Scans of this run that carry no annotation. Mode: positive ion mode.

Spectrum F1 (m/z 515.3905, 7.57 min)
515.3900 100
513.3479 4
511.3277 6
495.3425 5
455.3208 7
386.9729 5
353.2372 5
339.2893 4
320.2267 8
275.1092 5
265.1336 5
253.1037 5
237.1117 5
220.9898 5
217.1903 5
210.1258 5
203.1082 5
197.0799 4
170.0203 5
169.1024 5
139.1087 5
132.0669 5
125.0561 5
111.0858 4
107.0883 5
101.0591 6
97.0614 5

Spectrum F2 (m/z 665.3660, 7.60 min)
663.4760 21
663.4037 26
662.4562 13
605.3636 11
349.1932 10
347.2234 12
337.2191 9
336.1862 9
314.2713 9
303.0273 9
295.2023 9
291.1617 9
236.1467 9
227.1272 12
207.1085 11
205.0787 10
203.2008 8
201.1028 9
184.0747 100
175.0925 9
164.9152 9
163.1184 9
159.1176 15
149.1010 9
137.0961 8
133.0826 10
131.0869 9
123.0756 10

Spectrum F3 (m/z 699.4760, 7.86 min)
699.4774 100
697.4785 16
697.4391 10
697.3425 9
587.5410 10
584.8072 7
401.2172 17
387.2470 7
383.2017 7
353.1996 8
338.1058 8
331.2169 8
317.1804 8
301.1028 8
297.2210 8
283.2041 10
271.2220 7
247.1260 7
222.1190 8
175.1327 14
172.1431 7
163.0815 10
161.0913 8
149.0998 8
139.1016 10
127.1209 9
117.0929 7
109.0633 12

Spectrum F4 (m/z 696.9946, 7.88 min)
695.4545 77
694.4634 67
694.4155 73
680.4682 53
679.4354 55
662.0082 52
631.1368 50
621.4122 61
601.3956 48
563.3784 58
479.3405 52
401.2331 67
389.2598 61
371.2351 62
349.1877 50
331.2110 70
256.1700 53
254.2295 53
249.0707 52
231.1121 53
211.0938 82
184.8860 58
175.1302 82
145.0977 59
119.0875 50
117.0876 100
115.0767 61
97.0653 56

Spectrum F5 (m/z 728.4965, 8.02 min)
728.4957 100
725.4942 10
712.9617 8
683.3496 7
679.4597 10
664.4807 7
455.2698 7
429.2569 10
411.3715 7
385.2355 8
335.1501 7
314.1668 7
313.2009 9
301.1790 10
203.1498 8
188.1170 7
185.0730 7
184.0720 11
177.1150 11
177.0824 7
176.1244 7
175.1335 9
134.0885 10
133.0833 11
117.0918 19
113.1311 7
111.0438 7
101.0751 7

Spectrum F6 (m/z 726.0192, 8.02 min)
690.7147 56
539.4131 40
521.3917 37
465.3787 39
455.2783 42
439.3331 38
429.2798 62
428.2220 37
427.2376 39
305.1178 37
285.1244 41
283.1707 48
283.1339 41
239.1337 37
233.1801 53
231.1546 39
219.0166 38
216.9218 49
207.0025 39
195.9707 37
193.1126 41
184.1071 47
175.1378 36
145.1026 63
117.0880 100
99.0710 36
91.0518 36
89.0580 37

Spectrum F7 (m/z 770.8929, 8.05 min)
768.4857 19
762.8362 14
595.3304 17
467.0944 16
361.0260 14
360.0292 15
359.0298 15
283.1697 16
252.1337 21
251.1295 27
240.2282 14
233.0326 14
231.1474 23
207.1093 40
189.0928 28
184.0729 15
177.1125 39
175.0346 16
163.0796 26
159.0996 15
155.1170 14
147.0472 29
144.0778 19
134.0955 14
133.0852 100
119.0512 42
89.0600 50
78.0103 14

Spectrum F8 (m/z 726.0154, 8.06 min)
723.5173 46
644.6315 40
623.3717 43
622.4174 42
558.3098 46
505.3293 63
496.2826 45
458.9783 41
456.8306 40
428.2220 40
401.2242 45
371.2494 39
359.0240 40
343.2519 40
293.1871 42
283.1573 51
251.1306 61
207.1129 59
199.1252 51
177.1116 42
159.1015 47
147.0450 41
133.0854 100
125.0965 46
119.0528 75
117.0890 37
93.0695 37
77.0075 42

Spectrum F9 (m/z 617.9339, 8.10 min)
598.5515 22
560.7405 21
558.0135 45
540.3269 22
540.0042 100
477.9886 62
475.9966 29
421.2428 19
414.0052 19
413.9704 28
377.2169 22
361.2032 22
353.9553 23
351.9643 21
336.9437 25
333.1860 18
330.9525 22
287.1051 18
283.2445 19
283.1674 19
273.7105 22
195.9708 31
177.1139 33
173.0904 19
166.0860 26
133.0857 46
125.0230 19
121.1041 18

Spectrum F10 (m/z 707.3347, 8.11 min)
707.3297 100
705.4777 14
705.4639 10
705.3769 11
703.2878 9
674.2415 11
658.2378 8
325.1548 8
251.1274 10
239.0876 8
220.1085 9
189.1235 9
189.0961 12
188.1033 9
184.8972 10
177.1063 14
167.0561 22
164.9178 12
163.0781 18
147.1150 19
147.0510 15
144.0766 9
133.0883 14
126.0561 10
125.0854 8
120.0580 8
119.0525 15
89.0623 8

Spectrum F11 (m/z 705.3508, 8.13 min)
703.4893 40
703.4380 47
574.7853 38
547.3685 48
518.3651 39
411.2299 38
350.2080 38
337.2046 55
267.9881 38
267.1574 42
239.0950 45
233.1723 40
227.1991 38
223.1292 37
209.1137 38
208.1041 43
207.1050 49
191.1086 39
191.0287 39
177.1079 51
167.0671 100
163.0791 37
147.0486 60
133.0876 83
119.0530 46
117.0976 55
102.0665 39
89.0598 83

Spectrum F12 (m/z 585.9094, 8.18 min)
583.4196 86
571.3965 76
527.3613 74
523.3947 79
519.3614 93
434.3554 100
427.2708 81
368.9476 57
333.1769 48
331.1520 69
289.1740 95
267.1219 79
263.1620 69
235.9694 81
215.1701 81
186.8764 76
125.0921 71
117.0945 76
109.0967 71

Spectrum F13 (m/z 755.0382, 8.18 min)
750.5331 14
720.9979 18
563.3868 21
556.1430 16
543.3243 14
487.3240 24
467.4390 15
389.2584 15
371.2466 19
350.1601 14
341.1942 14
331.2209 18
325.1996 18
291.7058 15
284.2634 38
283.2628 100
283.2227 16
244.1643 16
233.1740 18
191.1033 13
175.1320 54
174.0113 15
165.1251 13
151.0762 15
139.1440 20
117.0883 20
99.1147 17
97.1027 13

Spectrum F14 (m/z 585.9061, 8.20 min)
584.4003 44
584.2729 84
583.4135 71
583.3224 67
571.4247 91
565.8909 53
487.3220 44
429.2918 71
377.2964 44
372.2490 100
333.1770 78
315.2359 69
305.1677 71
271.1172 69
237.1147 69
235.1318 71
213.1213 67
210.0941 76
207.2117 67
188.1006 91
176.0847 91
158.1301 73
115.0732 67
89.0618 76
87.9713 73

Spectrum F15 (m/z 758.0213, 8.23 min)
758.0168 100
756.4980 29
755.9159 14
754.5641 13
509.3481 13
485.3325 12
457.3243 12
453.2281 14
451.3224 13
448.3447 13
447.2946 15
441.2678 14
437.2485 14
436.1581 13
398.7269 12
373.8528 13
312.1074 13
309.2257 12
283.1070 12
228.1277 13
184.0740 44
181.0851 14
175.1319 32
139.0688 14
118.0878 12
117.0948 15
115.0754 14
101.0931 14

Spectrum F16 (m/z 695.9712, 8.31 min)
694.4698 39
693.4646 36
675.4437 25
660.8660 24
650.4216 29
610.2747 25
573.3465 24
554.4294 24
475.2817 47
417.2443 40
415.8384 26
355.2271 25
342.1898 35
315.1968 33
293.9751 24
280.1892 23
255.1502 43
253.0845 24
235.1164 29
217.1197 24
208.1443 24
185.1325 26
164.9219 23
157.1199 23
142.9016 26
117.0905 24
117.0751 32
87.0438 100

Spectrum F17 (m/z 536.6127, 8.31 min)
536.6096 100
534.4298 7
534.3830 5
533.3961 7
533.2351 7
495.1738 9
478.3600 7
375.2709 7
343.0118 7
311.2953 5
299.3487 6
282.2821 17
282.2597 11
277.1431 10
235.9630 8
199.1110 7
184.8914 7
132.9471 7
129.0518 7
125.0957 6
97.0241 7

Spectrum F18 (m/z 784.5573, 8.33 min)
780.5210 69
690.9131 60
680.4615 46
679.4384 46
651.4443 53
621.4600 46
540.3589 46
487.3217 47
389.2539 100
371.2351 67
350.2416 50
349.2584 50
324.1442 54
305.9739 71
283.1571 47
264.2036 46
234.1738 47
233.1724 60
223.8854 49
213.1531 56
176.1348 58
175.1289 100
174.0163 47
147.1173 46
147.0859 46
133.1032 50
117.0902 86
110.0638 58

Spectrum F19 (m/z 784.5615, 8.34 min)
740.4954 43
699.9727 46
661.4511 49
621.4125 73
603.3975 45
575.4735 49
539.3183 45
505.3395 45
486.3642 45
450.3712 43
447.2924 50
389.2497 69
331.1971 43
327.2081 54
313.1987 53
292.2143 43
253.1449 49
233.1766 100
217.0935 57
193.0684 42
185.0757 54
176.1350 73
156.9579 43
139.1134 74
125.0631 49
117.0922 92
115.0804 58
102.9800 50

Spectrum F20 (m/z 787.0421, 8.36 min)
787.0382 100
785.5379 18
622.4189 8
621.4272 8
587.5396 8
503.3031 9
487.3393 8
455.3418 8
430.2846 12
391.2584 8
340.9018 8
313.2135 10
242.7999 8
233.1741 22
225.1118 9
223.1322 8
222.8794 8
213.1822 10
207.0654 9
205.0444 10
184.0766 8
175.1326 20
124.1294 11
124.0864 8
117.0911 24
108.0859 8
104.1066 8
99.0801 16

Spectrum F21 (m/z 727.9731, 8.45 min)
727.9752 100
726.1553 20
725.8250 20
725.6328 11
725.5037 13
724.7940 10
707.4667 9
705.0241 11
704.9597 13
704.4532 11
686.4422 24
685.4263 31
661.4659 10
534.3465 10
526.4013 12
447.1567 9
375.9815 10
328.0572 11
261.1677 17
261.0638 11
255.2301 9
217.1229 9
215.0824 10
186.9744 9
123.1398 10
101.1001 10
87.0436 24
82.9478 9

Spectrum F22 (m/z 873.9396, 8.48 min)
689.4119 27
299.0581 39
295.1560 33
284.1718 28
281.1335 24
251.1041 30
237.1484 23
231.1503 37
222.1398 32
221.1257 27
213.1154 26
207.1046 69
189.0962 72
188.1021 37
177.1116 45
167.0557 47
163.0787 69
159.1008 47
149.0486 50
147.0468 68
145.0674 33
133.0861 100
119.0493 86
116.0805 29
115.0751 38
101.0370 28
89.0593 45
77.0074 24

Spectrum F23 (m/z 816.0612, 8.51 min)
816.0609 100
814.5602 8
812.8837 17
812.3771 12
811.8815 13
796.5427 7
789.3813 6
785.7432 8
685.4218 10
563.3568 13
447.2931 22
429.2763 11
390.2535 11
385.1221 6
331.2134 6
314.1971 9
292.2228 6
233.1759 11
220.0670 6
219.0991 6
215.1407 6
213.1561 7
176.1363 6
175.1304 17
125.0854 7
118.1029 6
117.0898 14
87.0443 7

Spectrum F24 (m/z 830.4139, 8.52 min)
830.4111 34
685.4305 31
471.2522 36
366.8700 29
355.0740 61
347.1699 29
341.0084 31
300.0604 27
287.2905 29
251.1291 73
239.0963 50
207.1055 78
203.1282 31
189.0907 42
179.0994 29
177.1141 100
175.0979 34
167.0541 67
163.0796 59
149.0512 29
147.0480 60
145.0674 40
133.0865 77
131.0339 45
119.0515 100
115.0753 92
89.0597 58

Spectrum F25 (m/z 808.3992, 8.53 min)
299.0607 36
279.1834 21
251.1309 34
239.0948 50
233.1722 23
233.1167 35
223.0689 22
221.1427 27
221.1238 24
215.1435 29
207.1047 59
192.1092 21
189.0988 24
184.0754 21
177.1126 71
167.0551 22
163.0790 44
159.1223 22
159.1043 30
147.0446 22
145.0667 28
133.0855 100
131.0692 41
119.0519 78
117.0895 38
115.0744 33
89.0599 70
77.0056 24

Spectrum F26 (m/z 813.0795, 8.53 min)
811.3793 80
810.8790 100
810.3748 85
809.8633 9
796.5481 6
737.4579 7
679.4695 8
622.4233 6
563.3856 7
563.3683 6
557.7119 7
505.3410 10
445.2842 6
389.2422 6
372.2446 7
335.2264 7
331.2079 7
313.2015 10
295.2500 6
291.2132 12
284.2640 6
233.1758 17
175.1314 22
163.1171 6
157.1232 7
147.0473 6
117.0909 14
115.0710 8

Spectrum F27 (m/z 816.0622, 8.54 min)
816.0621 100
814.5552 22
812.8838 6
812.3824 13
811.8786 6
780.5098 5
770.6934 5
737.5010 6
621.4215 8
564.3798 6
546.3656 13
534.9241 6
505.3313 7
487.3275 7
447.2918 6
433.2971 6
429.2846 7
415.2335 5
393.3568 5
371.2417 8
291.2139 7
197.0761 6
175.1327 11
165.1607 6
157.1224 5
151.1053 6
117.0928 7
115.0753 9

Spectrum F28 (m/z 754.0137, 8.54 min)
752.2461 24
709.4189 18
698.4554 20
591.3857 29
589.3619 21
534.3273 18
530.8419 21
516.3380 31
433.8030 18
340.2292 18
337.1303 20
291.2125 23
261.1691 49
256.2720 19
249.1430 22
233.1772 18
229.1454 20
203.1275 100
184.0799 18
175.1333 20
175.1027 19
147.1028 18
145.0878 18
139.0710 21
117.0910 43
115.0796 18
113.0595 19
87.0432 67

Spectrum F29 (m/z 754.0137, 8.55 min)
748.4987 16
662.4798 15
646.3463 16
591.3694 21
533.3456 18
500.4435 15
457.2712 21
418.0384 17
417.2393 19
360.2178 19
295.1680 16
266.9980 18
261.1677 31
233.1721 39
229.1383 18
227.2014 26
204.1286 22
203.1283 49
177.1173 31
175.1079 15
144.0753 15
133.0872 16
117.0891 17
115.0753 29
101.0956 18
99.0828 20
89.0749 19
87.0429 100

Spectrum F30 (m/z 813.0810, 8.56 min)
811.3803 70
810.8792 100
810.3708 55
680.4766 18
679.4572 24
644.0043 14
622.4060 27
621.4208 17
563.3710 17
467.3610 14
447.2925 18
421.2285 14
389.2491 18
387.2235 15
349.2213 14
331.2120 24
313.2025 18
283.2611 15
260.1119 14
233.1753 52
215.1453 20
197.1243 14
179.0701 14
175.1333 38
155.0673 14
123.1176 16
117.0924 14
115.0747 19

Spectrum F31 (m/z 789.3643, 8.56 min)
789.3624 100
787.5223 14
787.2230 13
787.0216 14
781.4061 14
583.4162 13
543.1185 14
465.2754 13
251.1309 37
241.1117 13
239.0993 14
233.1602 12
225.0499 14
190.9050 14
179.1261 16
178.1147 13
177.1062 20
167.0540 29
163.0749 22
159.1002 14
135.0819 16
133.0863 33
119.0513 15
117.0914 12
117.0771 12
115.0642 13
87.0461 12
63.0683 13

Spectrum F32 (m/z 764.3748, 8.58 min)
731.3276 19
725.8502 20
361.0310 21
355.0671 23
299.0614 24
295.1613 19
283.1774 24
283.1439 22
251.1261 50
240.0971 19
239.1491 29
239.0972 59
233.1184 22
227.1980 20
225.1269 21
225.0411 33
207.1027 45
175.1031 24
163.0772 91
159.1046 26
147.0483 56
147.0112 21
145.0692 30
133.0847 100
121.0304 21
119.0526 85
103.0225 19
89.0611 25

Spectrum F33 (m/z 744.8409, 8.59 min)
744.8394 100
741.4548 5
599.2417 5
481.3572 5
455.1848 5
359.0322 6
313.1392 5
251.1308 5
233.1074 5
210.0970 5
207.1037 11
177.1131 7
155.0897 5
144.0706 5
133.0878 11
125.0952 5
120.0490 5
119.0555 7
119.0310 5
89.0605 7
75.1092 5

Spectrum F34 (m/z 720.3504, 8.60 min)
717.5031 37
670.4694 47
632.9295 33
575.5546 40
563.3776 33
447.2924 41
417.2437 36
415.0381 78
301.0572 47
298.0869 38
251.1321 46
239.0975 88
223.0610 36
207.1077 90
203.1255 44
192.1093 31
177.1145 33
167.0562 38
163.0797 94
157.1201 30
149.0488 33
147.0667 31
147.0476 61
133.0850 85
120.0539 33
119.0493 100
89.0589 74
87.0429 58

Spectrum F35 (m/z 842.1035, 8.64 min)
737.4968 22
670.4537 22
633.7563 21
622.4350 26
563.3622 30
467.8133 22
466.8189 23
448.2983 22
447.2890 39
429.2825 26
389.2542 28
371.2335 22
331.2097 21
322.7154 22
317.8764 23
291.2155 35
279.1503 22
265.1076 28
257.1592 21
233.1736 27
203.1270 34
186.1202 25
184.8876 22
176.1369 57
175.1299 45
143.1065 22
117.0909 100
115.0749 32

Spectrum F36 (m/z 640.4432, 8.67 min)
640.4423 100
637.7935 9
637.4214 9
637.3585 6
619.4374 6
505.3293 7
430.2940 5
421.2531 7
371.2276 7
355.2349 6
325.3214 7
311.2883 6
311.2145 7
281.2905 7
211.0969 10
210.0912 7
205.1615 6
200.9475 9
185.8866 10
173.1523 8
169.0336 7
139.0735 7
90.9606 7
87.0343 6

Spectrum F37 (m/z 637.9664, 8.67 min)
636.2778 40
635.4551 100
635.2728 56
634.7258 38
617.9094 43
611.8898 38
604.4104 41
589.4059 37
571.3818 47
545.3983 42
444.0289 44
415.8143 37
369.2492 42
354.3571 40
343.2150 38
292.1854 37
285.8007 43
285.1177 37
282.2770 62
282.2477 37
262.0298 40
225.1358 38
197.0791 40
173.1520 57
166.0963 43
165.0841 42
153.0529 37
115.1122 74

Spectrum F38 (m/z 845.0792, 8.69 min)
845.0817 100
843.5695 16
842.5831 9
842.2725 15
842.2236 9
841.9177 10
841.5721 6
600.9444 6
564.3680 6
559.5172 10
546.3969 6
505.3402 14
448.3027 10
389.2495 9
372.2299 7
371.2439 7
349.1880 8
309.2224 6
309.0998 6
262.1750 6
244.0709 6
239.1338 6
233.1740 15
205.0531 7
186.1284 6
175.1338 13
161.1672 7
157.1246 6

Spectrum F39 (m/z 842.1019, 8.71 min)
807.5135 32
737.5039 30
624.3814 32
604.4006 28
602.1604 32
563.3797 46
561.3679 28
526.8672 30
525.3325 28
505.3278 30
496.3372 50
447.2910 49
395.8611 29
390.2498 27
389.2481 64
371.2475 29
331.2121 30
313.1958 28
275.1653 37
234.0247 42
233.1744 64
186.1311 30
185.1191 32
175.1312 92
158.1251 31
117.0956 100
115.0733 67
115.0028 38

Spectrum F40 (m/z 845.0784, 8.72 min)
845.0831 100
842.9752 6
842.6357 5
841.9572 5
841.8918 5
808.4855 5
795.5377 5
794.5206 6
744.1468 6
735.4866 5
672.4302 5
559.5264 7
505.3315 8
389.2578 8
362.0875 5
313.1991 6
291.1447 5
272.0098 5
244.1642 5
235.1685 5
233.1728 11
215.1437 5
209.1052 5
176.0583 5
175.1354 9
163.1070 5
117.0924 8
99.0769 5

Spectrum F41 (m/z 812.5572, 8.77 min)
812.5564 27
810.4387 39
649.4180 35
591.3733 36
534.3123 26
515.3131 29
451.2804 26
429.2819 28
411.2465 31
399.2243 29
391.2234 29
389.2210 29
371.2470 34
359.2040 42
359.1078 29
341.1943 42
319.2121 38
261.1695 41
255.1260 27
234.1832 38
229.1487 33
204.1312 43
203.1301 46
203.0939 28
173.1088 28
145.0855 76
137.1335 32
87.0428 100

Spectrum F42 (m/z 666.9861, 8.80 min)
589.7301 40
541.4247 42
473.2738 34
467.7877 44
427.3130 43
409.2579 41
395.8850 48
312.2237 37
311.1163 36
301.1583 34
295.1614 34
285.8128 38
283.1574 51
251.1875 37
233.1734 67
226.9593 41
195.1465 34
184.8859 40
173.1566 92
171.0094 34
163.0054 39
159.1335 38
123.0425 39
116.1128 38
115.1096 100
105.0639 41
95.0880 33

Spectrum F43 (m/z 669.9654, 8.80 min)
669.9647 100
668.4634 9
668.1121 8
667.1104 9
661.9525 9
647.4307 9
646.9748 13
619.4402 9
603.4052 7
525.8439 12
335.2377 9
317.8669 8
316.9674 9
311.8614 9
284.8160 8
275.2712 9
255.1190 11
253.1101 9
226.1560 10
219.1379 8
184.8901 7
184.0791 10
169.0452 8
165.0534 12
147.0175 9
131.0345 9
117.0902 10
115.0776 10

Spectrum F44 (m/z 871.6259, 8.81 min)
869.5213 26
853.5682 23
737.5239 24
571.1488 22
518.9348 22
505.3339 26
445.2595 22
430.2946 30
389.2502 34
379.2399 20
333.2026 20
331.2079 21
313.1972 38
291.2212 27
275.1258 22
270.7043 22
255.1563 37
242.8435 21
234.1817 48
233.1726 100
227.0883 21
215.1467 22
189.1016 20
186.1266 21
175.1329 56
133.0873 21
118.0934 22
117.0926 37

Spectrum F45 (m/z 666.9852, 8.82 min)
664.3671 38
621.4257 42
620.3765 39
605.2033 37
601.4174 37
558.0270 43
551.6896 36
525.3548 43
523.1479 38
496.8328 46
487.3267 52
487.2732 40
409.2574 43
372.2333 44
351.1888 36
317.8837 37
312.2937 37
311.2904 62
311.2231 76
275.1949 37
257.1175 36
234.1768 43
214.1631 51
213.1182 38
173.1523 100
145.1049 36
117.0901 35
115.1120 42

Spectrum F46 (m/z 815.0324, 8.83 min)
815.0324 100
812.6255 5
812.5515 9
812.2093 6
792.0236 5
749.0052 6
737.5117 5
649.4023 6
611.0078 5
591.3708 6
567.3470 5
475.2889 13
457.2864 5
417.2402 6
357.9422 5
341.1874 5
334.0060 5
262.1697 5
261.1726 13
241.2161 9
233.1722 8
223.0965 6
207.1026 5
203.1256 12
133.0871 5
117.0922 5
87.0439 6
87.0318 5

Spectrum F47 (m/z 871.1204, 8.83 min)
796.5251 17
795.5380 16
777.5451 13
621.4341 19
603.4221 13
545.3510 19
505.3321 14
487.3205 17
458.3126 13
447.2906 26
445.2684 21
429.2772 14
426.8957 13
407.3013 17
389.2480 16
331.2092 14
313.1959 23
309.2815 13
309.2290 13
291.2144 52
261.1696 13
233.1738 47
215.1487 22
186.1212 24
175.1344 40
117.0911 100
97.0731 16
87.0428 24

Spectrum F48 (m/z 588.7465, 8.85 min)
582.8871 57
563.3845 81
505.3434 63
496.8459 61
447.2958 69
439.2202 61
438.2831 59
389.2519 63
371.2263 96
366.1990 78
334.2122 59
317.8715 85
313.1996 57
307.1896 70
277.1342 57
273.1746 57
184.8914 69
139.0687 65
123.0402 100
97.0630 59

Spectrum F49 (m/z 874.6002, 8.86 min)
874.6017 100
872.5944 23
872.1296 9
871.6416 10
871.0244 11
858.3115 10
797.5425 12
795.5274 10
737.5070 12
679.4436 16
585.7224 9
563.3673 18
505.3391 9
489.3328 14
389.2474 25
389.2158 11
318.2198 10
313.1938 16
291.2233 10
281.2536 17
234.1799 20
233.1770 13
226.9531 12
215.1231 10
175.1259 9
133.0882 9
117.0912 28
111.1130 9

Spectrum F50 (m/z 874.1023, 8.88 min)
874.1057 100
872.5914 16
871.6192 11
854.5934 11
843.5779 10
795.5523 12
737.5116 9
621.4198 8
603.4240 9
546.3664 7
545.3661 10
533.3462 7
523.9188 8
505.3271 14
496.3495 7
429.2696 8
389.2442 10
364.2091 7
329.1149 7
314.1987 11
309.2750 7
301.1688 7
255.1489 7
233.1735 13
186.1258 13
177.0931 7
169.9815 7
117.0918 13

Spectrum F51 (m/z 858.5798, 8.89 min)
858.5803 100
854.5969 9
853.5875 15
803.1270 10
679.4720 9
646.3672 9
589.3821 12
559.5201 11
545.3687 9
399.2802 11
392.0156 10
372.2492 11
371.2394 17
352.1416 9
319.2097 14
272.8679 9
258.1567 11
255.1587 9
233.1776 10
197.0792 10
177.1249 9
175.1304 12
169.0325 11
157.1185 16
145.0883 9
117.0930 16
99.1067 9
87.0427 26

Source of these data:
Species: Homo sapiens
Instrument: maXis
Extract: methanol 100%
Treatment: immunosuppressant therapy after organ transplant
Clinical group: transplant recipients, chronic illness
Material: face skin swab
Method: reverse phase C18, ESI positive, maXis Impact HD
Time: clinic visit
Side: Left
Project: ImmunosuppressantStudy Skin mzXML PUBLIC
